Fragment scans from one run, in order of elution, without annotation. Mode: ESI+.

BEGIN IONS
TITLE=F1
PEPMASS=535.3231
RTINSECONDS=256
121.1020 130
139.0335 110
153.0554 115
193.1203 105
338.1191 102
453.9401 100
476.2269 111
533.2754 210
533.3105 232
535.3213 999
END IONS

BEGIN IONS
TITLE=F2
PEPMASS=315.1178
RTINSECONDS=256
149.0586 999
237.2260 121
273.2081 121
279.1389 121
281.1263 318
290.0654 159
291.0995 166
295.1792 121
300.1434 140
313.2250 45
END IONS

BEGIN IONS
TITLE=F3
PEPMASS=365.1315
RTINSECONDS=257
167.0596 123
168.0725 223
183.0990 123
193.1324 120
273.1573 115
284.0326 95
349.1984 95
363.2249 117
363.2447 118
365.1343 999
END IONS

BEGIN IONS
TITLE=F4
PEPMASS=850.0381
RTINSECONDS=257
107.0848 129
141.0509 112
207.0613 113
433.2502 117
476.1629 103
507.2867 113
675.9818 147
807.9930 999
809.0100 308
850.0338 343
END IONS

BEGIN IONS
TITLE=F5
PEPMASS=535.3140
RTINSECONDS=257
89.0560 148
176.1569 152
183.1161 169
184.0623 152
256.0651 204
335.1737 173
401.1169 166
419.2286 166
533.3008 341
535.3169 999
END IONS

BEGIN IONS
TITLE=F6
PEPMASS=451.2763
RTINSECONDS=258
183.0999 219
197.1302 234
227.1250 623
245.1386 999
251.1177 298
360.1186 221
415.2444 365
433.2485 309
449.2335 389
449.2826 439
END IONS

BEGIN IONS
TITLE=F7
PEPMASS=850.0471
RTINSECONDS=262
100.0459 257
206.0639 218
209.0847 367
473.1473 246
543.9603 221
563.9565 224
768.2303 221
807.9936 999
809.0072 342
850.0452 723
END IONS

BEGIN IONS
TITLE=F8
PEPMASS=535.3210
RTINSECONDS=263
109.0633 137
260.0937 139
267.1019 147
309.1632 173
319.2664 167
380.2191 191
517.3172 149
533.2750 332
533.3156 659
535.3218 999
END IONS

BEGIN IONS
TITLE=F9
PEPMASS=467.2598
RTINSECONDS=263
99.0790 376
163.0647 336
180.1053 361
183.0996 326
199.1262 356
229.1761 435
251.1295 371
293.1718 421
408.1730 346
465.2473 999
END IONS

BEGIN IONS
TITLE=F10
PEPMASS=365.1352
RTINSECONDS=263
119.0828 56
167.0693 105
183.0698 68
251.1718 53
284.1430 53
328.1744 63
345.2507 57
363.1716 101
363.2113 77
365.1352 999
END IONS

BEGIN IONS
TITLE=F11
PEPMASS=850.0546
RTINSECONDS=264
168.0710 83
191.0704 97
207.0686 128
245.9277 84
385.1570 84
524.1610 84
583.9788 99
635.9525 87
675.9626 106
807.9994 999
END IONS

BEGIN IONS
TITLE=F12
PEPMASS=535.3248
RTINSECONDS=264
151.1015 176
233.1476 237
309.1647 385
418.2762 206
419.2610 214
476.2721 194
499.2955 181
533.2816 589
533.3082 604
535.3280 999
END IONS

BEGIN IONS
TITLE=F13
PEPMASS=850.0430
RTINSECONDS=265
172.0915 138
207.0524 134
262.1499 151
319.9395 181
617.4075 170
675.9815 151
676.0249 174
808.0131 999
808.9934 230
850.0505 512
END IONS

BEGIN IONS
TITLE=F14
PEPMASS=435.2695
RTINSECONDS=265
165.0581 179
232.1496 181
248.9864 171
285.0628 200
317.1794 239
416.2171 208
417.2244 188
433.2192 261
433.2553 427
435.2658 999
END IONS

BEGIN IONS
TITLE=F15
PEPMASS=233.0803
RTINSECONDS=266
155.1050 106
180.0779 53
199.1414 100
209.9638 71
215.1404 91
226.0273 76
233.0781 999
END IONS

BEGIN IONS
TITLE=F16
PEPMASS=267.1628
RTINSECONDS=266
133.1006 606
191.1001 821
205.1543 131
207.1102 761
209.1074 999
210.0837 416
221.1191 500
233.2380 833
249.1366 369
249.1780 440
END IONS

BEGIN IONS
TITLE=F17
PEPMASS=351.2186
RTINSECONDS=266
201.1630 209
227.1841 423
233.1575 450
243.1543 225
291.1494 274
315.2332 187
332.1738 236
333.2058 263
349.1946 999
349.2889 187
END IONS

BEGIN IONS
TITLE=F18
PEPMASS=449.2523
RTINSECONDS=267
99.0408 184
155.0748 234
193.1168 239
233.1921 204
249.0994 242
267.0634 220
385.2571 182
447.2300 768
447.2811 416
449.2589 999
END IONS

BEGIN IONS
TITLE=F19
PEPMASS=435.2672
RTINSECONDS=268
97.0659 172
147.1139 143
153.0918 122
173.0558 139
258.1109 120
261.0042 122
319.2133 137
377.2245 130
433.2527 464
435.2673 999
END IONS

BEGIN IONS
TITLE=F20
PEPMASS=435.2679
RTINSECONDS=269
127.1481 135
163.0395 133
211.0967 128
225.1378 123
237.1106 139
376.1724 133
393.1689 128
433.2214 179
433.2536 658
435.2690 999
END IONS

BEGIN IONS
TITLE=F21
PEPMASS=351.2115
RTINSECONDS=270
181.1284 79
217.0673 99
243.1970 139
279.2452 100
309.1915 85
329.1536 92
334.2650 94
335.1810 87
349.1970 192
351.2094 999
END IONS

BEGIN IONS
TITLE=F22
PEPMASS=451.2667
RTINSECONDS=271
155.1044 184
181.1212 195
191.1002 173
277.0688 187
347.1871 200
349.2122 181
385.1307 192
449.1858 276
449.2541 509
451.2692 999
END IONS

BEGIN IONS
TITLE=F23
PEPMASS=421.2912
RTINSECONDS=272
101.0600 74
235.1457 67
265.1394 74
278.1455 68
295.1201 68
403.2711 67
404.2998 95
419.2352 142
419.2699 187
421.2908 999
END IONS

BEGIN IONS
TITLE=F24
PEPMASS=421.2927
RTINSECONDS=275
169.1176 393
240.2409 482
241.2379 475
291.1308 489
385.2249 413
402.2654 475
403.2164 372
419.2092 372
419.2412 475
419.2737 999
END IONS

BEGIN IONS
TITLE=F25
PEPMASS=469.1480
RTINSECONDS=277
137.0977 106
151.0750 66
191.1309 78
194.1071 78
240.2270 159
277.0702 79
337.0994 73
466.2254 84
467.2601 104
469.1451 999
END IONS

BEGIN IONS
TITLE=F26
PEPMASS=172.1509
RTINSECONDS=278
100.0792 373
114.0917 343
128.1063 999
129.1070 313
142.1221 643
154.0054 283
154.1329 304
155.1035 343
156.1390 210
169.1473 206
END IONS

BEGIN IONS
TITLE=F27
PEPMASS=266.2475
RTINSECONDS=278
158.9693 361
183.1031 680
207.1077 999
234.2278 347
246.1105 527
248.2439 610
249.1375 708
END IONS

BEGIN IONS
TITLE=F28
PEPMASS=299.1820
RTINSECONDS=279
121.0955 96
165.1612 112
181.0875 134
239.2317 98
258.2589 102
259.1265 92
261.0373 110
270.0478 146
280.3343 88
299.1827 999
END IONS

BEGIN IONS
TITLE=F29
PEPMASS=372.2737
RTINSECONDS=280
95.0873 647
131.0789 434
209.1215 467
217.1184 540
237.0950 647
246.1584 598
259.1967 573
261.2278 491
265.2203 475
311.1866 999
END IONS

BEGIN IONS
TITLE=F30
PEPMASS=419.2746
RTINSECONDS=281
192.1001 278
212.0599 274
227.1291 262
239.1008 281
289.1472 281
297.2355 324
399.2312 285
400.2697 274
405.2027 255
419.2788 999
END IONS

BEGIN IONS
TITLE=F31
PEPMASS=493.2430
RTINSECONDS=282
165.1228 108
249.1112 278
289.2009 116
376.2121 126
397.3216 103
404.2611 134
457.2604 123
491.2674 107
491.2963 205
493.2415 999
END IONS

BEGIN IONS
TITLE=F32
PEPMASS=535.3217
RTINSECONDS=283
193.1154 188
219.1090 233
223.0640 188
335.1797 223
336.2033 223
351.2188 238
419.2429 311
486.3344 196
533.3070 999
535.3295 823
END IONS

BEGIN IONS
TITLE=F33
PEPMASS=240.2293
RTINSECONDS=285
95.0846 138
101.0568 100
109.0988 248
123.0436 148
200.1700 114
222.1871 86
238.0508 120
240.2279 999
END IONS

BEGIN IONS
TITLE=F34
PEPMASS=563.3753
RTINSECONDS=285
172.0589 104
217.1211 126
249.1085 133
266.0254 110
362.1844 126
371.1474 150
372.1504 110
561.2914 217
561.3345 516
563.3692 999
END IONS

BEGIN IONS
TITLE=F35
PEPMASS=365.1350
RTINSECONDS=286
151.0693 86
167.0670 164
183.1360 123
243.0970 114
295.2025 84
337.2040 96
345.2217 89
347.2773 117
363.1785 197
365.1295 999
END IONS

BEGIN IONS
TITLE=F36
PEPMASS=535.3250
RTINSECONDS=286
135.9872 229
165.0611 191
165.0895 184
177.0897 174
184.0746 398
293.1499 172
419.2389 191
519.3300 233
533.3090 360
535.3306 999
END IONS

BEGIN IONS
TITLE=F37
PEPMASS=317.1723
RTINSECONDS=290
85.1036 176
125.1320 219
149.0541 603
150.0626 332
179.0723 170
261.2155 179
280.2585 254
299.1643 999
299.2206 217
300.1778 254
END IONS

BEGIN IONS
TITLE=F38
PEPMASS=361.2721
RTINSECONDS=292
226.2159 999
227.2159 237
361.2721 206
END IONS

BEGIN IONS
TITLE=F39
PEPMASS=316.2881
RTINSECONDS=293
149.0601 802
236.0904 115
245.2331 140
269.2227 123
280.2650 999
281.2687 480
298.2693 367
299.1717 335
299.2793 146
316.2840 587
END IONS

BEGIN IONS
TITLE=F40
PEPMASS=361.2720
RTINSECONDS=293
95.0828 55
163.0771 134
218.1286 53
226.1240 75
226.2190 999
227.2207 130
263.0810 58
301.2039 58
359.1926 74
361.2671 135
END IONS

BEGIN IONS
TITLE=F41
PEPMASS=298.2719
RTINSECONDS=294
171.1026 165
250.2560 201
254.2602 194
257.2485 263
260.2501 337
278.2485 265
279.2434 435
280.2706 999
281.2668 263
282.2744 167
END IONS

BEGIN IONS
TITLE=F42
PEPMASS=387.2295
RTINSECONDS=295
151.0823 504
151.1286 854
198.1836 427
229.1584 465
256.9036 485
283.1634 465
327.0071 446
342.2353 669
384.3314 611
385.2222 999
END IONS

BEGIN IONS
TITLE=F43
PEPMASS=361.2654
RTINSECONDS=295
163.0726 190
187.1458 128
195.1238 97
226.2208 999
227.2239 282
309.1122 99
342.2528 131
343.1586 99
359.1847 168
359.2292 95
END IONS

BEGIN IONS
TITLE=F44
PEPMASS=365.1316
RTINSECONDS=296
172.1175 933
191.1463 853
193.1386 999
207.1394 759
243.1119 946
267.1158 919
273.1930 879
294.1918 773
319.1967 959
342.2336 879
END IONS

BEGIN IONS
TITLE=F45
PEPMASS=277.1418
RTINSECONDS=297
99.0765 930
117.0711 643
179.0794 758
191.1397 551
195.0890 609
229.9400 896
233.1329 999
242.2072 770
275.0515 586
END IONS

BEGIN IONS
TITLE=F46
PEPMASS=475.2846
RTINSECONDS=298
90.0636 398
111.0381 436
143.1070 531
159.1161 417
175.1362 417
223.1049 392
231.1372 556
233.1558 392
442.3044 449
473.2537 999
END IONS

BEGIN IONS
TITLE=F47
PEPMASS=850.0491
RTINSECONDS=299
227.1690 89
286.1614 76
339.9649 92
429.9460 98
563.9673 79
635.9601 78
675.9785 89
807.9839 999
808.0889 254
809.0023 273
END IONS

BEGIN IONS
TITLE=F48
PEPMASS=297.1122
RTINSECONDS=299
135.0705 845
137.0977 845
178.1639 951
237.2422 928
239.2067 821
242.2010 595
254.2190 666
257.2398 595
279.1875 999
295.2267 738
END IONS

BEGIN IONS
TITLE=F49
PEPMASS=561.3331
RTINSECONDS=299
171.1419 999
172.1416 561
179.1412 367
189.1093 575
227.1204 513
289.1257 336
355.2194 389
357.2519 345
543.2963 416
559.3245 376
END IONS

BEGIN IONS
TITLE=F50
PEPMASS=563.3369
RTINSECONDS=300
123.1174 20
191.1890 24
205.1006 31
242.1309 20
297.1064 38
401.2132 21
419.2274 35
457.3044 23
561.3360 82
563.3412 999
END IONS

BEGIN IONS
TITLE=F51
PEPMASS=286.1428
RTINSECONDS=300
113.0721 492
119.0896 390
159.1236 562
168.1107 414
201.0491 999
202.0626 843
243.2170 375
249.1530 382
267.1667 624
269.2043 468
END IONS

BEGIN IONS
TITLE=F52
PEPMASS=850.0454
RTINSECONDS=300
175.9895 126
319.9497 103
339.9522 93
411.9456 130
451.9709 118
675.9705 90
732.0143 93
808.0007 999
808.9998 149
850.0386 349
END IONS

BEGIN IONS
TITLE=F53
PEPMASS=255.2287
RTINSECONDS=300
97.1013 724
115.0865 649
141.0876 874
171.1267 724
179.1798 849
201.1230 649
219.1912 574
221.1616 637
236.2484 886
237.2230 999
END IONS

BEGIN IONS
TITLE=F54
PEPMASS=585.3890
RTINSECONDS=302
95.0479 79
130.0790 70
133.0873 115
134.0939 85
171.1374 999
177.1079 84
259.1955 67
284.1746 77
304.1269 86
541.3600 69
END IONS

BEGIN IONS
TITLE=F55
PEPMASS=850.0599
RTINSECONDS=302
171.1142 95
232.9240 86
237.9702 87
251.0563 86
431.9553 85
473.2502 85
563.9633 177
807.9913 999
809.1349 89
809.9988 113
END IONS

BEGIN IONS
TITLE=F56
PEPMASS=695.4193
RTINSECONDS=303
115.0771 30
134.0926 28
171.1379 48
184.0715 35
195.1492 31
210.0895 27
239.0479 27
275.1994 27
693.3826 34
695.4202 999
END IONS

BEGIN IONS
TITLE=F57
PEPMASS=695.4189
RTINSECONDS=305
125.0876 133
227.1294 96
251.1731 85
258.0509 79
266.1078 91
301.1298 82
319.1813 81
513.3149 120
578.3339 83
695.4272 999
END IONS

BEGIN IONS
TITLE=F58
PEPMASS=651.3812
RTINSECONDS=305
207.1415 151
279.1136 164
289.1384 164
333.1902 203
335.1792 260
337.1017 999
351.2273 193
384.9432 198
401.2181 219
649.3363 164
END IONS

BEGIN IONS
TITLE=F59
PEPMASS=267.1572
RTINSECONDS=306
85.1001 274
111.1167 188
184.0587 270
231.1338 197
249.0045 328
249.1163 223
249.1624 340
249.1815 274
250.1481 245
267.1535 999
END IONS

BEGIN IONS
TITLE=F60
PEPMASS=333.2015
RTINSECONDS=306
149.0588 397
284.0288 204
293.1792 261
295.2801 344
315.2161 254
317.1935 212
328.9438 227
331.1856 462
331.2749 261
333.1997 999
END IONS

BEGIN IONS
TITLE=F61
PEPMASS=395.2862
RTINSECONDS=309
227.1340 55
254.2481 94
262.1940 73
276.9264 56
325.2025 70
335.2248 60
336.2577 110
337.2839 79
351.1454 101
395.2870 999
END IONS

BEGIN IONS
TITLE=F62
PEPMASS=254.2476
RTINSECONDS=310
83.0837 116
85.0983 126
107.0866 161
109.1002 101
156.1109 129
189.1148 86
191.1851 221
219.1795 122
237.2248 302
254.2504 999
END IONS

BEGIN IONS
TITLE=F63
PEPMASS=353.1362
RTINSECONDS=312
93.0690 171
183.1724 125
197.1153 96
201.1162 133
221.1415 89
277.2129 94
334.2151 103
351.2077 125
351.2332 96
353.1368 999
END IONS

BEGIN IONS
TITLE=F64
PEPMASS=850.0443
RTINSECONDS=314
236.9584 60
268.2591 79
372.3271 48
437.1929 111
563.9741 47
675.9699 101
807.9968 999
809.0029 206
810.0070 60
850.0502 417
END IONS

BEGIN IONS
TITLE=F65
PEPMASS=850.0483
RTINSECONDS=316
299.9335 50
319.9334 50
563.9620 54
675.9787 51
676.9840 49
808.0033 999
809.0059 194
850.0505 277
END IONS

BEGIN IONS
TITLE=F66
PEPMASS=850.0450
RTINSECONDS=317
227.9230 44
319.9383 140
431.9480 48
543.9673 51
675.9792 167
808.0039 999
809.0126 95
850.0494 388
END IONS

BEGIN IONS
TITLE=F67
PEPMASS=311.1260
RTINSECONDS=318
123.0474 98
135.1170 93
161.1362 96
217.1922 135
233.1549 99
257.1835 96
271.2600 127
291.1984 166
293.2112 197
311.1257 999
END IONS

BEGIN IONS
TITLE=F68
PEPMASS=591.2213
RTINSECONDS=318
137.0588 513
175.0731 274
203.1025 749
205.0483 339
246.1505 277
247.0604 999
261.1440 243
295.1259 335
327.1519 400
328.1573 380
END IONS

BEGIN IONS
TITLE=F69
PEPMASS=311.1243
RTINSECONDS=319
141.0885 211
165.0949 170
167.1064 144
237.1504 132
247.2063 154
276.2013 120
277.2108 163
295.2168 144
309.2368 154
311.1270 999
END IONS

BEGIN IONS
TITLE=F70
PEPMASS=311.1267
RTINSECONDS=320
109.0966 251
113.0952 312
123.0850 243
160.0804 285
165.0879 285
175.1111 340
227.1287 281
275.1985 262
293.2113 436
311.1248 999
END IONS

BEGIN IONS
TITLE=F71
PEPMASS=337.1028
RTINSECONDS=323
163.1494 44
217.1616 29
263.2415 41
264.1598 37
272.2485 54
318.1745 39
335.2131 622
337.0997 999
END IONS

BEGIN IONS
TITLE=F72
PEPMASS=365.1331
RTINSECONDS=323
125.0626 999
125.1306 699
163.0724 469
193.1202 469
228.0457 570
238.1514 500
239.1667 649
283.2178 899
284.2198 599
363.1625 440
END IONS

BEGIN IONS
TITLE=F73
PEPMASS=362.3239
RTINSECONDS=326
97.0692 148
102.0531 121
104.0683 92
165.0872 122
169.1813 119
226.2160 122
283.2180 110
327.3074 106
344.3083 108
362.3218 999
END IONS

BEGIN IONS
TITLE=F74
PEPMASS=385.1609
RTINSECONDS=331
125.0208 83
152.1044 103
159.0773 95
238.1264 89
282.2735 289
283.2751 76
291.2007 77
305.2591 103
323.2254 90
385.1606 999
END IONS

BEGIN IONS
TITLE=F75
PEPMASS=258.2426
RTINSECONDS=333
76.0719 644
117.0883 500
199.0997 999
205.1978 720
222.0161 615
240.2348 980
241.1626 356
END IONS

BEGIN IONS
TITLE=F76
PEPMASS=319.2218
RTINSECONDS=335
95.0875 227
235.1241 207
239.1910 199
240.1746 187
264.2453 326
279.1868 187
283.1432 183
299.2421 199
317.2212 295
319.2241 999
END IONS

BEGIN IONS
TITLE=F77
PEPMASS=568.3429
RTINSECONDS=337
123.0388 45
125.0633 57
184.0724 999
185.0744 139
243.1893 46
283.1561 45
311.1949 45
551.3517 48
565.3259 55
568.3431 360
END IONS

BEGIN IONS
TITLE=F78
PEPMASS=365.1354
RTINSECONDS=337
106.0475 107
125.0881 146
155.1157 142
170.0790 103
217.2048 167
239.1779 118
303.1970 132
324.1396 116
363.3144 135
365.1385 999
END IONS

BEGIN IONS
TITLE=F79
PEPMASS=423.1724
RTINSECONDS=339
320.2967 999
321.3007 224
END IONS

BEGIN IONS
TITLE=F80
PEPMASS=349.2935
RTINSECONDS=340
89.0573 113
103.0755 119
123.1143 119
133.0857 217
195.1220 407
199.2040 101
253.2103 162
287.2010 101
305.2786 118
349.2896 999
END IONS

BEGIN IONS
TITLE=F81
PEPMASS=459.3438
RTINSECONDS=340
139.0735 465
184.0117 414
227.1270 483
279.1818 437
282.2735 890
283.2819 867
326.3066 999
329.1857 425
333.2181 465
340.2867 505
END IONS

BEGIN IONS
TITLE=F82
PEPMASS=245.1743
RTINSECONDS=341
93.0674 73
97.1008 240
125.0957 383
135.0849 82
153.0935 89
172.1094 110
199.1259 80
217.1411 999
218.1458 123
END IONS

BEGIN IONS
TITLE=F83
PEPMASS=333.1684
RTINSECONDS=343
97.1019 255
144.9589 182
149.0611 303
167.1356 233
175.1083 207
253.2161 999
254.2052 252
263.0895 185
315.2370 182
331.2203 259
END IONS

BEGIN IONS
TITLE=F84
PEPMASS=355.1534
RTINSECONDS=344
85.0607 111
207.0542 105
227.2085 88
228.1971 122
282.2736 149
313.3001 105
314.1776 84
336.2630 90
341.1644 130
355.1559 999
END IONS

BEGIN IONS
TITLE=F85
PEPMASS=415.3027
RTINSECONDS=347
108.0880 71
154.9316 48
195.1656 51
235.1719 63
288.0748 132
332.2967 50
354.2157 52
413.2747 56
413.3446 145
415.3026 999
END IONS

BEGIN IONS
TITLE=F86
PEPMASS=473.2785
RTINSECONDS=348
106.0741 331
229.9422 522
259.1531 390
307.1511 368
389.1727 336
393.3217 999
394.3241 354
418.2357 359
428.1812 331
471.2585 363
END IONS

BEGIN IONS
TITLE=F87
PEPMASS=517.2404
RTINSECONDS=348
89.0606 60
133.0859 143
177.1129 103
199.2043 64
244.2368 73
283.1757 154
437.3464 999
438.3537 333
439.3544 63
517.2412 108
END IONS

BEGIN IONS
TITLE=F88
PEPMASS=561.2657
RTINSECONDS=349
133.0847 62
177.1104 26
239.0889 23
327.2053 40
441.3128 60
442.3232 20
481.3725 160
482.3779 43
500.3976 18
561.2678 999
END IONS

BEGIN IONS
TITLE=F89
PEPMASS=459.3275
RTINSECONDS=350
104.0717 122
211.0803 141
215.1813 177
243.1508 122
264.2045 170
275.2018 146
326.3054 205
399.1805 175
457.2305 208
459.3237 999
END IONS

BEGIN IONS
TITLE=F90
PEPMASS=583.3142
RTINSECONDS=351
109.1006 96
213.1108 81
227.1719 120
383.3127 104
489.2887 84
503.3561 999
504.3491 287
555.3917 105
567.2313 92
580.3401 91
END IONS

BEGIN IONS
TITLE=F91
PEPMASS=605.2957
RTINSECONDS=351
94.0728 272
118.0873 256
125.0952 260
181.1575 304
209.0757 264
272.1336 304
337.1013 300
457.3409 284
525.3978 999
605.2925 559
END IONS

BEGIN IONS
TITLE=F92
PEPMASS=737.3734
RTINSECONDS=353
177.1130 43
297.2548 35
381.1765 41
399.1846 146
399.2719 35
400.1816 39
617.4165 136
657.4783 95
658.4779 41
737.3734 999
END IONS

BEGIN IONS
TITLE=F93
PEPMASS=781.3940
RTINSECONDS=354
133.0890 105
244.1401 106
386.2450 109
443.2026 999
444.2031 109
445.2043 156
469.2489 99
694.0033 191
779.4129 152
781.4043 225
END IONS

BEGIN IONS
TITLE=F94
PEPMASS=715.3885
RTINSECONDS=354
227.1275 258
296.2914 203
297.2398 338
341.2715 199
359.1833 475
381.1687 999
421.2173 228
443.2085 197
635.4235 442
636.4384 261
END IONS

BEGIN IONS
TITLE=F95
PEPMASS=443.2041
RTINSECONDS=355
91.0732 29
132.1062 33
263.2049 35
282.2772 55
299.1582 34
363.3075 47
364.3105 36
364.3283 38
381.2943 29
443.2027 999
END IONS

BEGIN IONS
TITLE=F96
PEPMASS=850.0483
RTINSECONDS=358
299.9259 47
385.2913 52
451.9527 49
487.2444 57
543.9520 59
655.9711 76
675.9884 105
807.9969 999
809.0009 211
850.0460 408
END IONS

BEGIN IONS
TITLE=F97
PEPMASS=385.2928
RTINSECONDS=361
95.0474 177
99.0759 173
127.0753 149
169.0912 138
177.1252 182
267.2012 135
328.2601 119
341.2065 133
369.2263 161
385.2878 999
END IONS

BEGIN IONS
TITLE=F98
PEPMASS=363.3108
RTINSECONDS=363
110.1032 251
148.1223 310
161.1319 292
189.1662 259
195.1229 598
196.1308 343
201.1694 281
257.2453 335
277.2054 251
363.3149 999
END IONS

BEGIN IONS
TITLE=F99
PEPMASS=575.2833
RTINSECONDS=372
265.0958 17
341.2154 14
365.1391 58
367.1384 14
455.3327 100
471.3104 13
495.3220 28
495.3904 86
496.3890 55
575.2847 999
END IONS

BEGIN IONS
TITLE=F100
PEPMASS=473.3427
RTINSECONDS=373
133.0999 64
139.0741 56
143.1046 71
229.1579 65
297.1813 52
315.1883 53
333.1993 69
408.3365 52
471.3375 161
473.3400 999
END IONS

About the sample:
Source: Homo sapiens
MS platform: maXis
Preparation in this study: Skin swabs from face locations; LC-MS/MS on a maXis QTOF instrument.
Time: day 1, 8 hours after first use
Material: facial skin swab
Treatment: Colgate facial cleanser
Dataset: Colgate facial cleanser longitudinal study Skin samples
